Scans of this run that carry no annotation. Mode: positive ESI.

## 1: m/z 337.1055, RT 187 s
81.069   1, 121.098   3, 123.080   1, 127.064   1, 135.044   1
149.063   1, 151.030   1, 165.090   1, 178.059   1, 202.112   1
217.156   1, 225.121   1, 238.110   1, 255.133   1, 263.144   1
297.150   1, 299.088   1, 319.189   1, 326.065   1, 335.114   1
335.185   12, 337.106   100

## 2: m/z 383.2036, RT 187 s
111.040   15, 114.099   17, 123.040   74, 152.106   14, 167.067   18
189.119   15, 194.017   13, 195.099   11, 204.125   11, 233.115   11
249.157   11, 252.103   11, 265.105   11, 267.115   14, 277.134   15
289.158   11, 349.201   13, 367.265   12, 381.145   16, 381.189   60
381.227   37, 383.203   100

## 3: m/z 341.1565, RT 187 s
95.038   8, 105.030   19, 125.091   9, 155.107   10, 163.073   78
163.110   9, 165.090   8, 192.098   12, 194.091   8, 200.088   10
208.141   9, 214.095   8, 262.119   9, 281.131   14, 281.179   9
293.087   13, 326.200   11, 339.103   26, 339.135   23, 339.187   12
339.217   8, 341.159   100

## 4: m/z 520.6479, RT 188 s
89.055   92, 133.081   66, 142.071   37, 145.102   60, 177.110   63
199.125   64, 223.121   37, 227.065   38, 265.147   60, 276.149   38
294.137   49, 309.161   44, 319.188   39, 337.109   55, 343.093   38
356.130   43, 383.146   44, 426.133   49, 435.676   48, 505.349   46
518.234   64, 518.278   100

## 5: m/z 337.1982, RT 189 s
128.056   1, 177.130   1, 181.042   1, 189.087   1, 193.056   1
197.130   1, 219.103   1, 242.082   1, 253.748   1, 257.111   1
265.139   2, 265.167   1, 272.144   1, 277.101   1, 278.167   1
281.034   1, 315.110   1, 319.215   1, 321.265   2, 335.147   4
335.181   22, 337.199   100

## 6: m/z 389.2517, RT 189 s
123.053   4, 130.071   4, 153.094   4, 160.106   4, 183.098   4
206.124   6, 222.113   4, 235.095   4, 237.162   4, 246.071   5
264.108   5, 265.110   6, 288.118   4, 304.105   7, 335.194   5
337.124   4, 347.172   5, 348.010   4, 351.136   5, 387.152   6
387.217   6, 389.254   100

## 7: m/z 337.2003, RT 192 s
95.078   2, 102.050   2, 123.113   2, 143.105   2, 151.067   2
153.087   3, 156.076   2, 165.088   2, 166.092   2, 189.062   2
195.098   3, 197.051   2, 209.112   2, 225.042   2, 251.131   2
273.149   2, 277.177   2, 290.051   2, 319.188   3, 335.184   26
335.227   3, 337.199   100

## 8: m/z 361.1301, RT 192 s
125.094   47, 143.103   29, 163.080   41, 164.077   42, 177.053   42
179.070   62, 193.124   38, 205.069   30, 207.067   29, 212.090   39
222.079   29, 233.191   28, 270.107   31, 291.195   44, 305.178   28
319.135   32, 329.102   96, 330.117   36, 333.130   100, 341.189   42
359.178   35, 361.131   72

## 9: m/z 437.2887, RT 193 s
119.085   3, 123.079   4, 127.071   5, 165.029   4, 167.072   4
187.107   4, 202.106   3, 226.270   3, 263.016   4, 283.024   4
310.074   5, 319.126   4, 319.161   3, 344.166   5, 379.209   4
399.142   6, 405.680   3, 419.228   5, 420.290   4, 426.715   3
435.237   89, 437.287   100

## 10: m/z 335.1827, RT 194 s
105.028   1, 119.090   1, 123.024   1, 137.013   1, 149.059   2
152.114   1, 155.100   1, 175.076   1, 184.076   1, 198.080   1
236.133   1, 238.107   1, 258.121   1, 268.147   1, 309.097   1
317.179   1, 319.203   1, 333.100   2, 333.173   3, 335.184   100

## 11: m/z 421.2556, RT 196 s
123.039   6, 135.079   3, 149.055   5, 179.145   3, 180.992   5
189.114   3, 235.139   4, 237.144   3, 243.083   3, 243.120   4
267.177   4, 294.141   3, 297.165   3, 305.141   4, 329.140   3
335.194   6, 365.194   4, 385.135   5, 403.242   5, 419.206   15
419.244   45, 421.254   100

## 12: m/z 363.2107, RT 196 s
121.059   6, 124.034   7, 127.073   7, 127.108   6, 155.102   8
161.090   10, 171.093   6, 187.060   7, 191.105   5, 212.142   6
213.083   7, 263.140   6, 273.187   5, 276.120   6, 289.144   5
307.191   7, 327.184   6, 347.181   12, 351.148   6, 361.197   25
361.244   7, 363.215   100

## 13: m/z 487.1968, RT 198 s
99.038   3, 125.097   3, 133.061   4, 166.088   4, 177.050   7
178.060   5, 179.070   4, 183.106   3, 185.103   4, 235.174   3
245.139   3, 249.108   3, 251.164   5, 261.108   13, 289.139   3
315.081   3, 325.144   100, 326.148   21, 405.230   3, 425.196   3
470.216   3, 485.233   10

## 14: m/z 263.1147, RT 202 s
261.110   100, 263.116   23

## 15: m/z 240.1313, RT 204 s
105.030   21, 117.088   3, 163.074   100, 164.077   13

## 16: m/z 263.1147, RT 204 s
123.039   2, 127.108   2, 235.089   2, 261.110   100, 263.115   39

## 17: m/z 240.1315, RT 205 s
105.030   21, 117.088   8, 123.042   2, 163.074   100, 164.077   10

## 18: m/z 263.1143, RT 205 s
261.109   100, 263.115   27

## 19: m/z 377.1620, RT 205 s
197.082   5, 206.088   4, 258.102   100, 259.102   6, 295.086   5

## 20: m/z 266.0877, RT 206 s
81.029   10, 105.029   42, 117.091   8, 141.089   15, 155.102   7
163.072   27, 177.052   8, 178.137   10, 181.123   7, 182.972   12
197.167   9, 203.001   8, 209.025   8, 212.987   13, 213.998   10
224.152   8, 233.109   10, 248.134   9, 253.014   100, 254.017   19
255.121   13, 264.114   8

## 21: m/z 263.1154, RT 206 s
261.110   100, 263.116   28

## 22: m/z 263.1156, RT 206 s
261.109   100, 263.117   29

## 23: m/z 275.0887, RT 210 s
107.044   7, 123.073   9, 149.097   7, 150.054   9, 150.099   8
157.083   20, 161.093   12, 161.128   13, 167.036   9, 170.070   10
171.114   11, 187.146   9, 189.100   9, 201.140   9, 213.047   8
213.131   8, 215.021   8, 237.099   8, 239.166   9, 250.114   8
269.100   9, 275.087   100

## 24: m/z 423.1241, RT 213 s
121.100   9, 123.039   22, 139.107   53, 149.055   13, 156.007   13
205.987   9, 211.077   10, 236.131   11, 245.055   10, 285.019   64
286.026   11, 287.013   11, 302.172   9, 345.125   9, 377.253   9
385.186   14, 405.264   9, 406.252   9, 417.139   9, 420.248   9
421.253   100, 423.127   24

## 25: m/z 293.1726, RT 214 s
81.063   10, 95.087   13, 106.049   7, 110.105   6, 123.039   95
149.094   10, 151.072   9, 151.109   11, 177.083   16, 183.101   24
195.059   7, 200.104   7, 208.088   7, 215.084   7, 235.130   42
259.092   9, 273.159   11, 275.205   20, 277.176   8, 277.215   8
291.181   11, 293.173   100

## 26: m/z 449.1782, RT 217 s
133.060   2, 181.080   2, 193.121   3, 227.123   3, 241.143   9
245.135   4, 246.145   2, 247.135   2, 249.144   3, 259.145   2
261.110   2, 333.098   5, 333.179   2, 334.097   3, 411.237   4
413.229   2, 429.254   5, 430.252   2, 447.180   2, 447.240   9
447.269   7, 449.178   100

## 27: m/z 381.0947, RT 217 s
109.048   6, 109.098   7, 135.114   7, 179.105   6, 205.126   6
209.082   6, 221.114   7, 231.116   7, 233.078   50, 234.083   12
254.085   14, 289.081   6, 293.164   6, 311.254   7, 320.188   6
341.140   6, 345.245   6, 364.236   7, 379.172   9, 379.205   24
379.241   14, 381.095   100

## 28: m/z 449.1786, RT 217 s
125.091   1, 133.103   1, 167.105   1, 227.127   3, 233.121   1
241.144   2, 245.135   2, 249.144   1, 259.155   1, 276.191   1
307.149   1, 333.095   6, 334.174   1, 351.212   2, 411.227   1
411.250   1, 429.248   3, 430.256   2, 446.262   1, 447.237   6
447.272   9, 449.178   100

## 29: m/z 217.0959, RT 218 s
85.061   7, 125.092   9, 130.996   6, 137.055   10, 149.027   8
157.108   10, 169.049   9, 174.092   12, 177.084   6, 178.066   9
196.077   9, 198.107   6, 200.122   6, 217.097   100

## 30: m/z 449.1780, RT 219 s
89.056   11, 149.020   35, 149.057   64, 150.059   5, 191.104   3
193.084   16, 229.070   7, 235.104   3, 237.088   3, 291.158   4
293.173   3, 297.194   3, 298.193   3, 327.148   3, 333.162   3
341.102   4, 351.213   4, 401.241   3, 446.321   4, 447.241   10
447.290   8, 449.180   100

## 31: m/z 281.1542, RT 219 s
105.063   9, 107.046   30, 117.067   10, 123.039   11, 133.062   27
134.065   8, 147.079   9, 171.117   6, 173.090   6, 187.111   11
187.149   6, 191.059   6, 197.066   8, 199.077   29, 210.067   6
211.075   94, 212.078   7, 213.087   20, 225.096   15, 239.102   17
240.104   7, 281.158   100

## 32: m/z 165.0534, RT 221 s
84.952   4, 102.959   4, 105.032   11, 121.022   18, 137.096   4
147.078   5, 153.069   5, 162.008   4, 163.024   5, 165.054   100

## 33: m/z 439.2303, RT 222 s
81.063   7, 133.110   4, 155.106   7, 213.118   6, 231.126   8
233.157   5, 246.149   8, 283.146   6, 293.161   5, 294.115   10
296.115   7, 312.125   18, 315.135   4, 342.083   5, 415.131   5
423.127   8, 423.286   4, 436.254   4, 437.150   7, 437.249   20
437.292   18, 439.232   100

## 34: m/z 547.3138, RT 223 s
143.108   28, 155.098   15, 157.083   20, 199.096   17, 209.115   15
227.128   18, 335.176   15, 337.106   100, 341.202   18, 355.214   16
359.207   40, 369.229   24, 373.222   16, 387.199   15, 387.230   32
416.234   15, 490.364   15, 512.290   15, 529.297   33, 530.306   33
545.342   77, 545.401   33

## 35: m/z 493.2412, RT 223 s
99.077   3, 121.064   3, 135.116   3, 141.090   4, 153.090   3
183.100   6, 186.890   3, 223.166   3, 249.116   4, 263.129   3
345.130   3, 375.289   3, 461.218   2, 475.263   3, 477.286   3
490.252   4, 490.285   4, 490.332   5, 491.222   4, 491.264   11
491.294   15, 493.240   100

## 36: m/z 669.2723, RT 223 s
157.100   1, 195.095   1, 227.142   2, 228.144   1, 287.162   2
337.104   38, 337.207   2, 338.107   8, 351.174   1, 353.097   22
354.105   3, 429.186   3, 489.213   5, 490.215   2, 549.228   8
609.256   13, 610.256   5, 666.341   3, 666.430   1, 667.324   4
667.405   2, 669.273   100

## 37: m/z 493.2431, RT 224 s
83.044   3, 131.086   3, 139.079   5, 143.105   8, 191.105   6
223.136   3, 237.109   3, 243.160   4, 265.111   3, 293.170   4
341.158   3, 347.071   3, 433.250   3, 473.262   3, 477.263   5
478.451   3, 490.265   4, 491.235   14, 491.265   23, 491.299   13
491.363   6, 493.242   100

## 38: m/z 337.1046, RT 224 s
128.067   1, 128.112   1, 152.102   1, 155.106   1, 182.016   1
189.080   1, 195.099   1, 201.090   1, 207.114   1, 219.099   1
227.064   1, 273.197   1, 291.200   1, 296.245   1, 303.073   1
317.210   1, 319.227   1, 320.202   1, 329.048   1, 335.182   3
335.220   29, 337.106   100

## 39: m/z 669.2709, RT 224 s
227.141   5, 335.220   5, 336.229   3, 337.103   29, 337.196   4
338.107   6, 339.107   2, 353.101   31, 354.104   6, 369.171   3
433.213   2, 489.220   6, 490.207   2, 549.224   9, 550.236   4
609.253   17, 610.254   9, 666.323   2, 667.311   5, 667.367   4
667.415   2, 669.274   100

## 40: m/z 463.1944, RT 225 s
125.101   3, 159.084   3, 159.118   3, 167.106   3, 171.094   2
187.069   3, 265.138   3, 265.162   2, 283.086   3, 301.132   3
305.139   3, 309.140   2, 316.216   2, 359.118   2, 363.180   2
430.009   2, 443.273   4, 445.294   4, 460.247   4, 461.257   10
461.290   13, 463.195   100

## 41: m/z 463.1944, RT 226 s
158.085   2, 167.067   2, 183.107   2, 211.096   2, 215.142   2
231.131   2, 280.110   2, 298.162   2, 303.174   2, 307.127   2
345.171   2, 347.112   6, 348.192   2, 349.703   2, 367.155   2
443.274   2, 460.250   3, 461.213   7, 461.256   7, 461.290   10
461.373   2, 463.195   100

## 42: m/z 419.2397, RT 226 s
187.134   2, 221.068   3, 245.142   3, 271.208   2, 297.140   2
303.152   3, 313.095   2, 319.141   4, 319.195   2, 345.170   2
346.675   2, 361.239   3, 371.212   2, 371.284   2, 387.224   2
388.215   9, 389.212   2, 399.199   2, 399.246   4, 417.194   7
417.260   12, 419.241   100

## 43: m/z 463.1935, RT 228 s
111.112   2, 179.000   1, 191.103   1, 219.148   1, 243.084   2
280.259   1, 307.182   2, 316.175   2, 319.126   1, 320.267   1
341.152   1, 347.107   4, 349.200   1, 353.251   1, 364.240   2
439.221   1, 447.299   2, 460.326   2, 460.698   2, 461.249   8
461.287   10, 463.194   100

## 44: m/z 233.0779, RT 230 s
121.075   7, 135.104   5, 149.012   5, 149.132   4, 192.038   4
192.086   5, 203.109   4, 205.038   5, 209.947   4, 214.077   5
214.118   7, 214.156   4, 222.100   3, 225.095   4, 233.077   100

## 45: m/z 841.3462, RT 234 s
169.097   2, 339.201   2, 403.238   1, 481.211   1, 517.297   1
525.286   1, 613.283   1, 661.294   3, 721.288   2, 722.301   2
756.545   1, 781.329   12, 782.329   7, 783.329   2, 837.388   2
837.456   2, 837.499   2, 838.453   2, 839.427   2, 839.472   2
839.529   3, 841.347   100

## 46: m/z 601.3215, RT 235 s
117.092   4, 169.087   3, 175.129   4, 227.125   15, 251.205   4
289.144   4, 291.154   4, 337.104   8, 365.137   14, 366.137   5
395.207   5, 397.222   6, 409.222   6, 413.224   13, 414.214   6
415.229   7, 416.235   4, 467.264   4, 583.310   27, 597.321   4
598.328   100, 599.333   24

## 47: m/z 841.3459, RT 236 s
237.146   1, 265.138   1, 279.177   1, 339.197   2, 417.264   1
481.223   2, 519.332   1, 530.379   1, 541.248   1, 601.261   2
622.656   1, 661.282   2, 700.356   1, 721.298   5, 722.308   2
781.327   22, 782.326   8, 783.334   2, 837.499   1, 838.483   1
839.493   2, 841.345   100

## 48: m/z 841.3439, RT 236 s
167.089   1, 171.093   1, 179.085   1, 197.124   1, 209.125   1
279.178   3, 339.197   2, 340.216   1, 473.255   1, 481.220   3
541.240   2, 601.270   2, 661.272   1, 721.303   8, 722.307   2
781.325   19, 782.326   6, 783.323   2, 839.367   1, 839.457   1
839.548   1, 841.346   100

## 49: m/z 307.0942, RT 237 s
83.080   15, 95.049   7, 99.079   7, 100.109   9, 107.084   8
133.099   9, 148.055   8, 153.084   11, 173.010   8, 186.123   10
221.110   7, 228.098   11, 243.102   7, 245.057   7, 254.106   10
263.078   10, 264.050   7, 267.170   11, 291.194   12, 305.171   11
305.213   12, 307.094   100

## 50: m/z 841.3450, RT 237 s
193.098   3, 221.132   2, 339.196   2, 465.254   1, 481.220   2
541.243   2, 541.276   2, 601.268   2, 651.290   2, 661.287   3
721.309   6, 722.302   2, 723.304   2, 781.325   21, 781.390   2
782.319   10, 783.335   3, 837.386   2, 837.482   2, 839.328   1
839.518   3, 841.346   100

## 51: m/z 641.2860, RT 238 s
187.102   4, 227.050   4, 227.127   14, 230.242   6, 263.075   5
270.127   5, 321.219   4, 337.236   6, 341.129   5, 401.226   4
415.165   6, 415.259   4, 437.208   5, 453.179   28, 454.184   19
455.194   6, 471.192   12, 472.181   5, 639.261   5, 639.332   24
639.409   6, 641.284   100

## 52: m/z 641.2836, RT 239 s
213.115   9, 227.054   8, 227.127   29, 230.250   26, 297.242   9
301.180   8, 337.107   8, 343.188   9, 409.260   11, 453.183   11
453.248   22, 537.272   9, 552.325   8, 605.361   14, 637.849   8
638.267   11, 638.308   10, 638.352   22, 638.398   12, 639.333   21
639.364   21, 641.283   100

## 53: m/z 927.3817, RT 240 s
263.183   1, 268.263   1, 269.271   2, 365.209   2, 371.326   3
387.191   1, 437.197   2, 438.206   2, 509.211   1, 509.313   1
509.350   2, 515.297   1, 525.268   1, 563.352   1, 591.316   2
747.339   2, 807.343   6, 808.339   2, 867.361   17, 868.366   6
869.356   2, 927.380   100

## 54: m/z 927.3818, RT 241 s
170.097   1, 195.115   1, 268.266   2, 365.216   2, 371.327   4
386.154   1, 425.230   1, 437.195   2, 438.199   3, 509.313   1
511.335   1, 567.245   1, 747.326   1, 748.354   1, 807.348   5
808.343   3, 809.345   1, 867.358   15, 868.366   4, 869.371   3
924.425   1, 927.382   100

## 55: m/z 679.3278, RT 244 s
184.073   6, 291.196   8, 337.107   27, 338.110   13, 351.167   7
363.216   8, 365.136   100, 366.134   9, 366.233   10, 367.144   11
367.209   16, 369.207   10, 381.127   10, 384.207   7, 385.171   24
387.171   6, 437.207   8, 509.279   6, 676.413   9, 677.303   8
677.397   17, 679.326   86

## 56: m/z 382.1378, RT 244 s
105.063   8, 107.086   8, 133.101   6, 135.114   7, 137.094   6
155.096   7, 177.136   7, 179.111   7, 193.122   9, 211.100   7
213.026   8, 242.206   6, 250.116   6, 259.089   7, 260.109   7
283.095   6, 298.140   6, 315.160   6, 323.191   6, 345.193   7
361.235   7, 382.135   100

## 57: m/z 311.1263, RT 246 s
85.059   14, 95.083   15, 97.096   10, 119.083   20, 131.083   15
142.936   28, 151.115   46, 157.086   11, 171.115   13, 175.101   16
249.182   11, 265.208   14, 273.188   19, 275.202   16, 277.216   39
291.193   18, 292.193   13, 293.211   24, 294.205   17, 309.205   15
309.242   16, 311.125   100

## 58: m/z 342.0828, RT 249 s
105.030   88, 106.033   9, 149.058   100, 150.061   9, 163.075   7
182.972   5, 194.974   3, 200.980   4, 212.987   6, 220.989   7
237.003   4, 239.000   22, 253.213   4, 265.017   18, 266.021   3
267.019   7, 281.031   7, 283.027   91, 284.028   12, 285.028   7
340.117   9, 342.079   18

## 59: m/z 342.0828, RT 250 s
105.030   70, 105.065   2, 106.035   7, 149.058   100, 150.063   7
163.075   8, 200.985   4, 212.984   4, 213.989   2, 220.989   5
238.999   13, 253.217   6, 257.011   3, 265.014   13, 266.017   3
267.013   2, 281.031   6, 283.027   78, 284.029   10, 285.029   6
340.116   8, 342.081   17

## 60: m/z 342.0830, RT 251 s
105.031   81, 106.034   12, 149.058   100, 150.061   11, 163.075   13
182.975   3, 196.952   8, 212.984   8, 220.995   4, 238.997   14
253.216   4, 257.016   2, 265.015   19, 267.027   2, 281.031   4
283.025   74, 284.028   11, 285.031   9, 287.019   2, 340.113   11
340.356   2, 342.085   13

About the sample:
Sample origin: Homo sapiens
MS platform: maXis
Material: skin
Clinical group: healthy
Project: DrugMetabolism
Keywords: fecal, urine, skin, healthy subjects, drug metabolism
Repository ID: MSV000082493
